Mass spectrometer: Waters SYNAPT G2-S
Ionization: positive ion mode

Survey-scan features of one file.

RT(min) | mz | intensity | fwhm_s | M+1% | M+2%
5.16 | 131.963 | 3.1e2 | 72 | - | -
5.16 | 138.962 | 2.5e2 | 28 | - | -
5.24 | 208.944 | 1.6e3 | 181 | - | -
5.24 | 133.065 | 1.5e3 | 23 | - | -
5.24 | 151.923 | 1.4e3 | 137 | - | -
5.24 | 236.939 | 1.2e3 | 124 | - | -
5.24 | 455.188 | 1.0e3 | 31 | - | -
5.24 | 309.937 | 6.9e2 | 101 | - | -
5.24 | 184.886 | 4.8e2 | 72 | - | -
5.24 | 101.940 | 4.8e2 | 88 | - | -
5.24 | 288.920 | 2.7e2 | 48 | - | -
5.30 | 158.962 | 1.3e3 | 185 | - | -
5.30 | 358.129 | 4.8e2 | 15 | - | -
5.30 | 135.993 | 4.7e2 | 44 | - | -
5.30 | 223.908 | 3.9e2 | 146 | - | -
5.30 | 246.894 | 3.2e2 | 44 | - | -
5.30 | 201.888 | 2.8e2 | 61 | - | -
5.30 | 229.084 | 2.7e2 | 23 | - | -
5.36 | 203.108 | 1.7e3 | 20 | - | -
5.36 | 250.900 | 1.1e3 | 164 | - | -
5.36 | 142.967 | 1.0e3 | 148 | - | -
5.36 | 189.091 | 6.8e2 | 20 | - | -
5.36 | 254.024 | 5.7e2 | 25 | - | -
5.36 | 152.987 | 4.4e2 | 61 | - | -
5.36 | 325.056 | 4.0e2 | 68 | - | -
5.36 | 103.956 | 3.7e2 | 31 | - | -
5.36 | 220.114 | 2.4e2 | 31 | - | -
5.36 | 102.956 | 2.3e2 | 23 | - | -
5.43 | 114.972 | 9.5e2 | 158 | - | -
5.43 | 345.177 | 4.3e2 | 23 | - | -
5.43 | 135.081 | 2.9e2 | 20 | - | -
5.49 | 191.941 | 1.7e3 | 96 | - | -
5.49 | 401.176 | 1.5e3 | 16 | - | -
5.49 | 473.199 | 1.5e3 | 36 | - | -
5.49 | 192.932 | 4.5e2 | 49 | - | -
5.49 | 270.906 | 3.2e2 | 33 | - | -
5.49 | 173.983 | 3.0e2 | 33 | - | -
5.57 | 126.972 | 1.6e3 | 72 | - | -
5.57 | 231.138 | 9.1e2 | 40 | - | -
5.57 | 245.077 | 5.6e2 | 60 | - | -
5.57 | 399.162 | 5.0e2 | 52 | - | -
5.57 | 111.969 | 4.3e2 | 133 | - | -
5.57 | 149.907 | 4.2e2 | 137 | - | -
5.57 | 138.055 | 2.7e2 | 28 | - | -
5.63 | 373.146 | 1.0e3 | 20 | - | -
5.63 | 131.951 | 7.4e2 | 191 | - | -
5.63 | 181.073 | 6.1e2 | 65 | - | -
5.71 | 345.188 | 2.0e3 | 32 | - | -
5.71 | 211.132 | 1.2e3 | 37 | - | -
5.77 | 486.233 | 1.7e3 | 12 | - | -
5.77 | 126.972 | 1.4e3 | 69 | - | -
5.82 | 231.101 | 2.3e3 | 32 | - | -
5.82 | 203.107 | 2.0e3 | 24 | - | -
5.82 | 452.192 | 1.8e3 | 25 | - | -
5.82 | 221.117 | 1.5e3 | 24 | - | -
5.82 | 149.060 | 9.9e2 | 40 | - | -
5.82 | 217.105 | 6.3e2 | 57 | - | -
5.82 | 425.144 | 5.7e2 | 49 | - | -
5.82 | 327.164 | 4.9e2 | 32 | - | -
5.90 | 372.238 | 2.1e3 | 20 | - | -
5.90 | 157.102 | 1.8e3 | 17 | - | -
5.90 | 143.086 | 1.8e3 | 25 | - | -
5.90 | 117.071 | 1.6e3 | 62 | - | -
5.90 | 423.165 | 1.5e3 | 13 | - | -
5.90 | 129.069 | 1.3e3 | 70 | - | -
5.90 | 407.133 | 6.8e2 | 32 | - | -
5.90 | 279.122 | 4.8e2 | 24 | - | -
5.96 | 479.151 | 1.1e3 | 28 | - | -
5.96 | 329.175 | 1.0e3 | 25 | - | -
5.96 | 391.137 | 9.3e2 | 28 | - | -
5.96 | 245.117 | 7.6e2 | 28 | - | -
5.96 | 453.162 | 5.8e2 | 32 | - | -
5.96 | 530.250 | 5.1e2 | 17 | - | -
6.04 | 427.159 | 2.3e3 | 25 | - | -
6.04 | 247.094 | 2.1e3 | 29 | - | -
6.04 | 433.182 | 2.0e3 | 17 | - | -
6.04 | 478.171 | 1.8e3 | 49 | - | -
6.04 | 401.178 | 1.3e3 | 25 | - | -
6.04 | 433.146 | 1.2e3 | 37 | - | -
6.10 | 105.071 | 1.9e3 | 61 | - | -
6.10 | 324.181 | 1.2e3 | 12 | - | -
6.10 | 166.085 | 1.0e3 | 111 | - | -
6.10 | 299.238 | 1.0e3 | 25 | - | -
6.10 | 236.169 | 8.7e2 | 41 | - | -
6.18 | 429.172 | 2.2e3 | 29 | - | -
6.18 | 263.127 | 1.8e3 | 41 | - | -
6.18 | 219.138 | 1.6e3 | 62 | - | -
6.18 | 235.095 | 1.3e3 | 17 | - | -
6.24 | 167.107 | 1.9e3 | 46 | - | -
6.24 | 479.187 | 1.7e3 | 29 | - | -
6.24 | 303.158 | 1.7e3 | 29 | - | -
6.24 | 201.129 | 1.6e3 | 86 | - | -
6.24 | 173.133 | 1.4e3 | 69 | - | -
6.24 | 263.090 | 1.3e3 | 16 | - | -
6.24 | 381.191 | 1.2e3 | 41 | - | -
6.24 | 428.280 | 1.1e3 | 29 | - | -
6.24 | 189.128 | 9.0e2 | 78 | - | -
6.30 | 281.173 | 2.2e3 | 32 | - | -
6.30 | 477.173 | 2.0e3 | 20 | - | -
6.30 | 149.133 | 2.0e3 | 61 | - | -
6.30 | 165.071 | 1.9e3 | 25 | - | -
6.30 | 128.063 | 1.8e3 | 57 | - | -
6.30 | 161.097 | 1.8e3 | 29 | - | -
6.30 | 290.177 | 1.7e3 | 25 | - | -
6.30 | 152.063 | 1.6e3 | 12 | - | -
6.30 | 211.148 | 1.4e3 | 24 | - | -
6.30 | 141.071 | 1.3e3 | 86 | - | -
6.30 | 185.133 | 1.2e3 | 69 | - | -
6.30 | 155.086 | 1.2e3 | 42 | - | -
6.30 | 203.144 | 1.1e3 | 74 | - | -
6.30 | 171.118 | 1.0e3 | 49 | - | -
6.30 | 291.157 | 9.7e2 | 79 | - | -
6.30 | 307.152 | 9.2e2 | 58 | - | -
6.30 | 183.117 | 8.5e2 | 61 | - | -
6.30 | 187.113 | 7.4e2 | 46 | - | -
6.30 | 173.096 | 6.9e2 | 62 | - | -
6.30 | 309.130 | 5.5e2 | 37 | - | -
6.38 | 137.061 | 1.8e3 | 50 | - | -
6.38 | 283.152 | 1.5e3 | 17 | - | -
6.38 | 232.997 | 1.4e3 | 69 | - | -
6.38 | 471.221 | 1.4e3 | 50 | - | -
6.38 | 213.164 | 9.6e2 | 74 | - | -
6.44 | 327.144 | 2.2e3 | 20 | - | -
6.44 | 441.173 | 2.0e3 | 17 | - | -
6.44 | 119.086 | 1.8e3 | 78 | - | -
6.44 | 393.225 | 1.2e3 | 34 | - | -
6.44 | 349.199 | 1.1e3 | 29 | - | -
6.44 | 163.112 | 1.0e3 | 74 | - | -
6.44 | 363.178 | 9.6e2 | 71 | - | -
6.44 | 249.148 | 9.5e2 | 62 | - | -
6.44 | 214.987 | 8.8e2 | 49 | - | -
6.44 | 271.170 | 7.3e2 | 37 | - | -
6.44 | 161.060 | 7.2e2 | 37 | - | -
6.44 | 425.177 | 6.9e2 | 32 | - | -
6.53 | 263.164 | 2.1e3 | 46 | - | -
6.53 | 179.144 | 1.8e3 | 32 | - | -
6.53 | 221.154 | 1.7e3 | 58 | - | -
6.53 | 130.050 | 1.7e3 | 34 | - | -
6.53 | 109.102 | 1.6e3 | 62 | - | -
6.53 | 319.152 | 1.5e3 | 41 | - | -
6.53 | 337.163 | 1.3e3 | 46 | - | -
6.53 | 397.183 | 1.2e3 | 24 | - | -
6.53 | 261.148 | 1.1e3 | 74 | - | -
6.53 | 229.158 | 1.0e3 | 42 | - | -
6.53 | 205.123 | 8.4e2 | 91 | - | -
6.53 | 439.155 | 7.8e2 | 29 | - | -
6.53 | 333.167 | 6.7e2 | 49 | - | -
6.58 | 107.086 | 1.9e3 | 66 | - | -
6.58 | 481.204 | 1.8e3 | 25 | - | -
6.58 | 135.081 | 1.8e3 | 20 | - | -
6.58 | 467.189 | 1.6e3 | 73 | - | -
6.58 | 177.128 | 1.5e3 | 49 | - | -
6.58 | 163.076 | 1.5e3 | 37 | - | -
6.58 | 339.179 | 9.0e2 | 69 | - | -
6.58 | 291.160 | 7.0e2 | 37 | - | -
6.67 | 279.158 | 2.1e3 | 58 | - | -
6.67 | 193.122 | 1.7e3 | 58 | - | -
6.67 | 450.216 | 1.2e3 | 16 | - | -
6.67 | 553.260 | 8.2e2 | 32 | - | -
6.67 | 300.238 | 5.5e2 | 37 | - | -
6.72 | 461.177 | 1.3e3 | 29 | - | -
6.72 | 221.117 | 6.6e2 | 29 | - | -
6.72 | 407.204 | 5.8e2 | 24 | - | -
6.78 | 215.106 | 2.2e3 | 34 | - | -
6.78 | 281.226 | 2.1e3 | 37 | - | -
6.78 | 118.066 | 2.0e3 | 53 | - | -
6.78 | 175.112 | 2.0e3 | 49 | - | -
6.78 | 140.069 | 2.0e3 | 65 | - | -
6.78 | 483.221 | 2.0e3 | 34 | - | -
6.78 | 443.188 | 1.7e3 | 29 | - | -
6.78 | 521.272 | 1.4e3 | 25 | - | -
6.78 | 247.133 | 1.0e3 | 36 | - | -
6.78 | 301.142 | 9.6e2 | 24 | - | -
6.78 | 227.179 | 9.0e2 | 40 | - | -
6.78 | 203.107 | 8.7e2 | 34 | - | -
6.78 | 305.172 | 7.4e2 | 65 | - | -
6.78 | 153.069 | 5.8e2 | 29 | - | -
6.86 | 425.214 | 2.2e3 | 20 | - | -
6.86 | 455.225 | 2.2e3 | 25 | - | -
6.86 | 301.180 | 1.7e3 | 20 | - | -
6.86 | 144.991 | 1.5e3 | 25 | - | -
6.86 | 359.184 | 1.5e3 | 32 | - | -
6.86 | 353.193 | 1.5e3 | 46 | - | -
6.86 | 229.125 | 1.3e3 | 15 | - | -
6.86 | 323.184 | 1.2e3 | 53 | - | -
6.86 | 495.219 | 1.2e3 | 73 | - | -
6.86 | 509.236 | 1.2e3 | 66 | - | -
6.86 | 539.282 | 1.2e3 | 25 | - | -
6.86 | 309.168 | 1.2e3 | 66 | - | -
6.86 | 354.135 | 1.1e3 | 20 | - | -
6.86 | 249.185 | 1.1e3 | 74 | - | -
6.86 | 395.240 | 9.5e2 | 61 | - | -
6.86 | 391.210 | 9.4e2 | 54 | - | -
6.86 | 347.185 | 8.8e2 | 37 | - | -
6.86 | 375.215 | 7.8e2 | 36 | - | -
6.86 | 191.143 | 7.1e2 | 25 | - | -
6.86 | 379.209 | 6.9e2 | 29 | - | -
6.86 | 327.159 | 6.8e2 | 44 | - | -
6.86 | 207.138 | 5.0e2 | 45 | - | -
6.92 | 175.149 | 1.5e3 | 78 | - | -
6.92 | 465.210 | 1.1e3 | 22 | - | -
6.92 | 457.178 | 1.1e3 | 17 | - | -
6.92 | 137.133 | 9.7e2 | 49 | - | -
6.92 | 307.188 | 5.5e2 | 40 | - | -
6.92 | 541.296 | 4.4e2 | 33 | - | -
7.00 | 533.234 | 1.7e3 | 25 | - | -
7.00 | 277.216 | 1.6e3 | 41 | - | -
7.00 | 443.224 | 1.4e3 | 33 | - | -
7.00 | 215.179 | 9.5e2 | 45 | - | -
7.00 | 243.212 | 6.2e2 | 24 | - | -
7.06 | 523.251 | 1.8e3 | 13 | - | -
7.06 | 301.219 | 8.8e2 | 20 | - | -
7.06 | 261.185 | 6.5e2 | 36 | - | -
7.06 | 563.283 | 5.4e2 | 25 | - | -
7.14 | 325.161 | 1.9e3 | 25 | - | -
7.14 | 247.169 | 1.7e3 | 65 | - | -
7.14 | 163.149 | 1.7e3 | 65 | - | -
7.14 | 287.164 | 7.9e2 | 44 | - | -
7.20 | 467.225 | 1.6e3 | 17 | - | -
7.20 | 308.207 | 9.3e2 | 20 | - | -
7.20 | 377.230 | 8.2e2 | 44 | - | -
7.20 | 479.272 | 7.6e2 | 33 | - | -
7.26 | 523.287 | 1.3e3 | 20 | - | -
7.26 | 481.236 | 4.9e2 | 28 | - | -
7.34 | 455.264 | 1.6e3 | 16 | - | -
7.34 | 383.166 | 9.0e2 | 25 | - | -
7.34 | 469.241 | 8.2e2 | 41 | - | -
7.34 | 124.965 | 6.7e2 | 49 | - | -
7.34 | 184.887 | 3.9e2 | 43 | - | -
7.34 | 555.275 | 3.1e2 | 25 | - | -
7.40 | 412.285 | 2.1e3 | 21 | - | -
7.40 | 419.203 | 2.1e3 | 21 | 32 | -
7.40 | 271.189 | 1.8e3 | 12 | - | -
7.40 | 495.254 | 1.2e3 | 12 | - | -
7.40 | 441.187 | 9.6e2 | 16 | - | -
7.40 | 140.996 | 4.4e2 | 76 | - | -
7.40 | 497.236 | 3.5e2 | 43 | - | -
7.48 | 115.965 | 1.8e3 | 314 | - | -
7.53 | 230.247 | 2.0e3 | 12 | - | -
7.53 | 405.226 | 2.0e3 | 20 | - | -
7.53 | 392.278 | 9.3e2 | 40 | - | -
7.53 | 149.025 | 7.7e2 | 40 | - | -
7.53 | 471.257 | 6.6e2 | 20 | - | -
7.53 | 345.203 | 4.8e2 | 56 | - | -
7.53 | 343.188 | 3.8e2 | 43 | - | -
7.53 | 465.284 | 3.7e2 | 25 | - | -
7.53 | 519.256 | 3.4e2 | 40 | - | -
7.61 | 493.277 | 2.2e3 | 20 | 32 | -
7.61 | 323.183 | 1.1e3 | 25 | - | -
7.61 | 371.164 | 8.2e2 | 48 | - | -
7.61 | 209.154 | 4.8e2 | 31 | - | -
7.61 | 504.275 | 4.4e2 | 23 | - | -
7.61 | 112.967 | 3.9e2 | 84 | - | -
7.61 | 372.237 | 2.8e2 | 23 | - | -
7.67 | 251.127 | 1.4e3 | 28 | - | -
7.67 | 464.282 | 7.3e2 | 36 | - | -
7.67 | 497.273 | 2.8e2 | 25 | - | -
7.67 | 207.106 | 2.8e2 | 28 | - | -
7.67 | 119.958 | 2.0e2 | 36 | - | -
7.73 | 505.277 | 1.2e3 | 20 | - | -
7.73 | 194.118 | 8.4e2 | 242 | - | -
7.81 | 421.218 | 1.2e3 | 24 | - | -
7.81 | 293.172 | 6.4e2 | 43 | - | -
7.81 | 339.154 | 2.4e2 | 20 | - | -
7.86 | 259.167 | 9.0e2 | 23 | - | -
7.86 | 619.310 | 3.6e2 | 23 | - | -
7.86 | 140.992 | 3.3e2 | 84 | - | -
7.86 | 357.205 | 2.9e2 | 56 | - | -
7.94 | 143.959 | 5.4e2 | 107 | - | -
7.94 | 311.217 | 2.3e2 | 23 | - | -
7.94 | 309.146 | 1.7e2 | 31 | - | -
8.00 | 167.070 | 2.2e3 | 36 | - | -
8.00 | 100.511 | 6.6e2 | 112 | - | -
8.00 | 245.151 | 4.7e2 | 28 | - | -
8.00 | 195.121 | 2.9e2 | 24 | - | -
8.00 | 187.150 | 2.8e2 | 23 | - | -
8.00 | 195.090 | 2.7e2 | 35 | - | -
8.00 | 133.975 | 2.7e2 | 105 | - | -
8.00 | 227.127 | 2.6e2 | 52 | - | -
8.00 | 263.160 | 2.1e2 | 31 | - | -
8.00 | 195.911 | 1.8e2 | 23 | - | -
8.08 | 327.195 | 2.1e2 | 36 | - | -
8.13 | 351.214 | 9.1e2 | 28 | - | -
8.13 | 323.164 | 8.0e2 | 15 | - | -
8.13 | 235.168 | 4.8e2 | 48 | - | -
8.13 | 201.072 | 3.7e2 | 44 | - | -
8.13 | 331.187 | 3.5e2 | 15 | - | -
8.13 | 157.084 | 2.5e2 | 40 | - | -
8.19 | 117.960 | 9.0e2 | 207 | - | -
8.19 | 165.992 | 5.2e2 | 72 | - | -
8.19 | 143.982 | 4.0e2 | 124 | - | -
8.19 | 119.086 | 2.6e2 | 56 | - | -
8.19 | 109.077 | 2.2e2 | 28 | - | -
8.19 | 137.965 | 2.2e2 | 44 | - | -
8.27 | 249.183 | 1.0e3 | 23 | - | -
8.27 | 174.128 | 4.1e2 | 76 | - | -
8.27 | 230.142 | 3.9e2 | 91 | - | -
8.27 | 250.180 | 3.1e2 | 41 | - | -
8.27 | 167.987 | 2.3e2 | 48 | - | -
8.27 | 339.245 | 2.3e2 | 23 | - | -
8.33 | 286.311 | 1.2e3 | 16 | - | -
8.33 | 200.201 | 9.1e2 | 20 | - | -
8.33 | 321.204 | 7.9e2 | 16 | - | -
8.33 | 148.112 | 6.4e2 | 71 | - | -
8.33 | 291.193 | 4.0e2 | 59 | - | -
8.33 | 437.346 | 3.1e2 | 31 | - | -
8.33 | 291.158 | 1.7e2 | 35 | - | -
8.33 | 321.240 | 1.6e2 | 44 | - | -
8.33 | 255.118 | 1.6e2 | 28 | - | -
8.41 | 385.178 | 1.9e3 | 28 | 18 | -
8.41 | 304.299 | 9.8e2 | 28 | - | -
8.41 | 702.406 | 7.4e2 | 16 | - | -
8.41 | 401.150 | 4.9e2 | 92 | - | -
8.41 | 301.160 | 4.2e2 | 28 | - | -
8.41 | 261.128 | 3.1e2 | 59 | - | -
8.41 | 357.147 | 2.1e2 | 31 | - | -
8.41 | 110.072 | 2.0e2 | 40 | - | -
8.46 | 329.211 | 4.4e2 | 33 | - | -
8.46 | 365.229 | 1.9e2 | 23 | - | -
8.54 | 141.984 | 2.0e3 | 149 | - | -
8.54 | 245.099 | 3.7e2 | 61 | - | -
8.54 | 132.057 | 3.1e2 | 76 | - | -
8.54 | 142.991 | 2.4e2 | 35 | - | -
8.60 | 263.198 | 8.9e2 | 28 | - | -
8.60 | 293.209 | 6.9e2 | 20 | - | -
8.60 | 311.127 | 4.9e2 | 56 | - | -
8.60 | 116.972 | 2.8e2 | 33 | - | -
8.60 | 441.297 | 2.1e2 | 40 | - | -
8.60 | 125.091 | 2.1e2 | 15 | - | -
8.66 | 395.240 | 1.6e3 | 33 | - | -
8.66 | 124.965 | 1.4e3 | 104 | - | -
8.66 | 133.064 | 1.2e3 | 137 | - | -
8.66 | 269.209 | 1.0e3 | 28 | - | -
8.66 | 301.074 | 9.6e2 | 23 | 21 | -
8.66 | 379.245 | 6.6e2 | 15 | - | -
8.66 | 105.034 | 5.3e2 | 40 | - | -
8.74 | 377.209 | 1.7e3 | 20 | - | -
8.74 | 313.235 | 1.7e3 | 16 | - | -
8.74 | 517.335 | 1.6e3 | 12 | - | -
8.74 | 279.193 | 1.2e3 | 25 | - | -
8.74 | 561.361 | 1.2e3 | 16 | - | -
8.74 | 473.310 | 7.9e2 | 25 | - | -
8.74 | 383.184 | 6.0e2 | 20 | - | -
8.74 | 102.955 | 5.8e2 | 69 | - | -
8.74 | 593.350 | 2.5e2 | 36 | - | -
8.79 | 683.407 | 1.9e3 | 16 | - | -
8.79 | 277.214 | 1.3e3 | 25 | - | -
8.79 | 126.960 | 7.4e2 | 84 | - | -
8.79 | 319.224 | 4.7e2 | 35 | - | -
8.79 | 561.325 | 2.6e2 | 33 | - | -
8.87 | 581.329 | 1.5e3 | 28 | - | -
8.87 | 249.186 | 5.4e2 | 33 | - | -
8.93 | 349.236 | 5.1e2 | 21 | - | -
9.01 | 227.201 | 1.1e3 | 20 | - | -
9.07 | 291.230 | 1.4e3 | 20 | - | -
9.07 | 321.240 | 1.1e3 | 45 | - | -
9.07 | 156.043 | 7.0e2 | 133 | - | -
9.07 | 134.072 | 3.0e2 | 45 | - | -
9.13 | 550.431 | 1.6e3 | 20 | - | -
9.13 | 363.250 | 1.4e3 | 15 | - | -
9.13 | 125.083 | 8.7e2 | 32 | - | -
9.13 | 174.090 | 5.0e2 | 80 | - | -
9.21 | 429.238 | 7.9e2 | 25 | - | -
9.21 | 343.222 | 6.8e2 | 28 | - | -
9.21 | 153.066 | 3.8e2 | 77 | - | -
9.21 | 242.847 | 2.8e2 | 28 | - | -
9.27 | 531.386 | 1.6e3 | 24 | 40 | -
9.27 | 663.461 | 1.3e3 | 21 | - | -
9.27 | 707.486 | 9.2e2 | 24 | - | -
9.27 | 576.416 | 7.3e2 | 17 | - | -
9.35 | 535.323 | 1.3e3 | 13 | - | -
9.35 | 677.480 | 1.3e3 | 17 | - | -
9.35 | 305.245 | 1.2e3 | 28 | - | -
9.35 | 577.372 | 8.1e2 | 25 | - | -
9.35 | 133.087 | 5.3e2 | 52 | - | -
9.35 | 307.224 | 4.0e2 | 40 | - | -
9.35 | 605.423 | 4.0e2 | 25 | - | -
9.35 | 258.822 | 3.1e2 | 85 | - | -
9.41 | 491.298 | 2.0e3 | 12 | - | -
9.41 | 399.213 | 2.0e3 | 28 | - | -
9.41 | 362.303 | 6.3e2 | 15 | - | -
9.41 | 664.516 | 6.3e2 | 25 | - | -
9.41 | 622.471 | 5.8e2 | 13 | - | -
9.41 | 581.333 | 5.4e2 | 15 | - | -
9.41 | 449.197 | 5.2e2 | 61 | - | -
9.41 | 250.179 | 4.1e2 | 37 | - | -
9.41 | 283.264 | 4.0e2 | 28 | - | -
9.41 | 165.116 | 3.8e2 | 40 | - | -
9.41 | 164.931 | 3.6e2 | 33 | - | -
9.41 | 497.396 | 3.0e2 | 20 | - | -
9.41 | 141.068 | 2.8e2 | 40 | - | -
9.41 | 367.249 | 2.7e2 | 32 | - | -
9.49 | 187.126 | 1.4e3 | 220 | - | -
9.49 | 467.296 | 1.1e3 | 24 | - | -
9.49 | 114.067 | 9.5e2 | 176 | - | -
9.49 | 353.137 | 5.4e2 | 28 | - | -
9.49 | 445.167 | 5.3e2 | 20 | - | -
9.49 | 293.172 | 3.8e2 | 104 | - | -
9.49 | 489.196 | 3.8e2 | 32 | - | -
9.49 | 152.022 | 3.6e2 | 117 | - | -
